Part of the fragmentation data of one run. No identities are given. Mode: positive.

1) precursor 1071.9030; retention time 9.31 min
184.0723		39
277.2147		26
355.2513		50
367.3352		20
368.3427		23
369.3521		107
370.3548		92
373.2580		32
397.3001		22
413.2667		349
414.2678		201
415.3089		21
575.4989		81
587.4631		33
589.4755		48
613.4768		95
642.6370		29
648.5821		61
680.6172		186
681.6236		284
683.6224		85
696.5833		228
745.5910		25
745.7406		111
756.6053		629
782.5634		51
869.5519		32
869.6460		22
869.7166		1000
1071.8993		448

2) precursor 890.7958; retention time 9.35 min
261.2213		55
573.4880		138
577.5188		193
599.5034		199
647.5756		71
837.7320		62
855.7429		1000

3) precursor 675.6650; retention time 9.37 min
360.3519		437
369.3513		39
638.5788		27
640.6263		1000
641.9117		31
642.2788		79
658.6377		54
664.6425		21
671.5734		26
675.6639		222

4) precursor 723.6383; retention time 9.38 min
59.0629		63
360.3515		246
640.6273		1000
723.6380		267

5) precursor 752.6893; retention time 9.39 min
88.1127		259
184.0733		31
360.3500		104
640.6243		1000
723.6359		942
747.5140		20
747.6375		782
747.7087		28
747.7344		20
752.6887		723

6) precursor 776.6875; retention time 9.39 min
88.1131		110
184.0725		40
360.3517		59
640.6283		654
723.6373		689
747.6338		529
747.7175		33
752.5603		74
752.6847		1000
776.6794		502

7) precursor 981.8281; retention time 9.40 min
59.0624		34
285.2216		53
575.4991		36
577.5177		665
597.4875		93
599.4978		27
601.5148		118
603.5316		76
615.4963		165
617.5120		129
623.4999		93
723.6413		21
747.6409		20
752.6893		30
776.6773		31
879.7412		1000
880.7125		20
897.7477		132
914.6890		35
914.7758		936
981.8193		703

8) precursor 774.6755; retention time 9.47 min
88.1127		70
184.0728		162
185.0754		25
264.2657		14
518.4846		13
520.5071		17
687.5493		20
745.4041		13
745.5492		46
745.6202		613
745.7493		47
756.7193		28
774.6683		1000

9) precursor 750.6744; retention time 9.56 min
88.1131		297
277.2158		31
295.2262		52
369.3506		327
391.2877		17
478.3853		37
663.5701		108
673.5876		32
708.6240		171
721.4717		17
721.6215		827
750.6725		1000

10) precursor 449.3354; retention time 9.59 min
59.0627		1000
149.0223		420
167.0350		75
191.0672		28
209.0831		46
279.1565		46
391.2831		242
436.3394		233
449.3382		87

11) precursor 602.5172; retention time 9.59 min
88.1117		373
149.0243		884
149.0463		27
167.0344		331
191.0725		185
192.0733		62
209.0822		207
279.1572		112
353.1946		42
391.2804		885
436.2824		93
436.3412		815
436.3598		186
438.6564		70
449.3367		1000
449.3722		94

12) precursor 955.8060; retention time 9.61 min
519.4413		31
543.4398		86
545.4537		107
547.4716		86
569.4558		37
571.4714		21
595.4698		67
597.4857		51
599.5023		66
738.6620		78
743.6137		74
823.6774		101
840.7047		1000
955.8019		379

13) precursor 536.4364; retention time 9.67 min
119.0835		44
121.1016		31
123.1169		22
131.0858		37
133.1013		70
135.1170		27
143.0814		30
145.0993		46
147.1150		20
149.0232		81
157.0987		65
171.1168		41
173.1338		37
175.1497		23
177.0402		56
185.1313		25
195.0148		96
195.0515		51
197.1307		27
199.1461		31
209.1348		33
211.1460		46
219.0543		103
219.0896		29
237.0639		55
237.0937		23
251.1793		20
279.0909		159
301.1399		66
413.2169		23
413.2640		1000
425.3236		22
444.3687		89
467.3687		39
536.4347		405

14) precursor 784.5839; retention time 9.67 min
157.1006		13
159.1165		10
171.1146		9
175.1480		12
177.0417		15
183.1146		9
184.0713		257
185.1303		17
219.0535		25
219.0900		17
223.1463		14
237.0601		27
237.0990		10
273.1579		11
279.1017		31
279.1465		9
279.2215		11
281.2269		12
295.2284		11
297.2408		12
301.1392		13
301.1559		10
369.3488		45
370.3487		10
383.3277		26
411.9326		13
413.2645		287
442.3557		9
444.3697		42
467.3605		13
502.4885		9
536.4326		216
601.5142		12
648.5494		14
665.6935		22
784.5782		1000

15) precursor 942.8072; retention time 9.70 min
261.2196		26
267.2097		25
285.2200		79
569.4518		25
571.4660		60
573.4865		63
577.5176		33
578.5222		23
595.4703		34
597.4861		57
599.4985		82
601.5175		59
603.5350		79
605.5479		432
617.5036		26
618.5107		30
619.5231		87
623.4971		80
625.5167		79
784.5792		25
790.6899		31
795.6429		86
810.5958		58
845.6606		118
845.7341		63
849.6979		60
865.7562		21
866.7184		587
871.6749		1000
883.7692		280
901.7748		29
907.7714		675
918.6231		28
918.7399		264
918.8018		437
942.8072		792

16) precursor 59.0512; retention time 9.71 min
59.0517		148
59.0612		1000
59.0725		163
59.1020		17

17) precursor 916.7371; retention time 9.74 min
571.4683		68
573.4839		22
577.5160		57
593.5090		33
595.4689		146
597.4848		251
599.5023		63
601.5168		28
603.5320		46
605.5463		42
615.4956		48
617.5114		127
619.5247		72
621.4855		36
821.6584		70
875.7022		123
881.7562		57
892.7341		1000
899.7619		176
916.7466		855

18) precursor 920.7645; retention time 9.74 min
571.4706		78
577.5185		35
595.4696		68
597.4849		103
599.5028		36
601.5139		58
603.5306		117
605.5452		83
615.4978		71
617.5109		160
619.5294		40
621.4854		46
821.6585		23
875.7086		47
881.7521		74
885.7817		56
892.7322		405
899.7662		219
916.6082		26
916.7471		1000
920.7612		633

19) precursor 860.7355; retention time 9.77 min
88.1130		23
184.0716		47
545.4557		25
547.4704		40
549.4847		217
551.5034		81
573.4865		31
575.5022		70
577.5183		61
599.4990		21
825.6878		30
842.7191		171
843.7037		72
847.6752		1000
857.7234		961
860.7328		685

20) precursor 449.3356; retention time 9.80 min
59.0623		306
149.0226		1000
167.0331		158
191.0694		84
209.0807		75
279.1594		83
391.2822		288
436.3424		83
449.3401		31

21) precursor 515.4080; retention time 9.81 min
143.0146		66
149.0249		483
167.0332		109
191.0707		88
209.0797		140
279.1574		114
391.2852		490
418.1840		24
436.3255		24
436.3484		36
449.3293		37
449.3517		24
478.3885		1000
515.4007		52

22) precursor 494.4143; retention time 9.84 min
102.1272		96
103.1318		44
149.0981		37
163.1093		156
165.0895		664
177.0932		35
177.1272		64
191.1102		36
205.1241		25
219.1393		26
345.2789		32
429.2433		72
429.3696		1000

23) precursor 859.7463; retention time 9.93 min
59.0630		154
263.2364		23
545.4539		111
547.4706		986
549.4876		77
571.4732		43
573.4864		604
575.5027		38
599.5020		416
601.5164		77
809.7000		24
827.7072		178
842.7150		25
844.7366		958
859.7474		1000

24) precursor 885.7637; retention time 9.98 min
59.0628		100
571.4694		9
572.4728		13
573.4839		72
574.4882		154
575.4993		15
576.5030		26
597.4866		8
598.4890		15
599.4993		42
600.5028		103
836.7109		8
854.7249		73
868.7292		29
871.7523		358
882.9156		7
885.7568		1000

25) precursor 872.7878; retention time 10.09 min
261.2202		49
262.2238		41
263.2350		33
313.2733		28
337.2721		29
338.2756		23
533.4526		44
535.4683		133
547.4677		48
549.4821		34
550.4880		29
551.4928		28
559.4695		50
561.4835		82
571.4675		28
572.4730		89
573.4830		411
574.4893		495
575.4963		1000
576.5053		525
577.5079		587
578.5165		32
579.5237		28
587.4985		42
597.4853		73
598.4892		327
599.4951		569
600.5051		197
601.5109		383
602.5176		42
603.5215		62
815.7037		24
832.7328		595
837.7198		91
855.7312		865
869.9555		74

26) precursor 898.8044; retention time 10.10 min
261.2217		26
263.2363		28
337.2733		24
339.2868		23
573.4839		22
575.4989		39
577.5087		20
597.4862		294
598.4904		211
599.4989		1000
600.5062		490
601.5118		979
602.5219		241
603.5251		271
625.5140		32
627.5222		22
861.7283		21
863.7386		50
879.7410		100
881.7482		588
895.8898		37
896.7654		76

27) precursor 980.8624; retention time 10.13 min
102.1286		155
901.7208		110
911.7750		48
937.7881		226
940.8227		1000
954.7473		110
954.8426		614
963.7248		58
980.8520		477

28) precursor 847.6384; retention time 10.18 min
237.2206		20
263.2367		64
264.2399		30
265.2521		21
547.4688		658
548.4719		832
549.4835		815
550.4866		1000
573.4847		547
574.4877		820
575.4994		581
576.5022		835
577.5148		21
578.5184		39
601.5155		541
602.5184		926
603.5327		22
604.5331		50
812.7169		72
830.7271		426
845.0384		78

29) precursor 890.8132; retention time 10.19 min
88.1134		182
559.4684		55
561.4836		188
563.4998		58
573.4830		31
575.5005		47
577.5151		152
579.5336		24
585.4833		31
587.5012		24
599.4985		104
601.5156		78
603.5312		98
840.8091		25
841.7209		61
858.7481		679
873.7493		24
890.8057		1000

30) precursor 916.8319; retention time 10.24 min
88.1132		225
601.5118		15
603.5325		45
605.5460		66
786.5969		14
850.7666		15
851.7047		501
887.7755		258
899.7609		14
916.8243		1000

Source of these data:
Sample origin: Homo sapiens
Material: plasma
Study: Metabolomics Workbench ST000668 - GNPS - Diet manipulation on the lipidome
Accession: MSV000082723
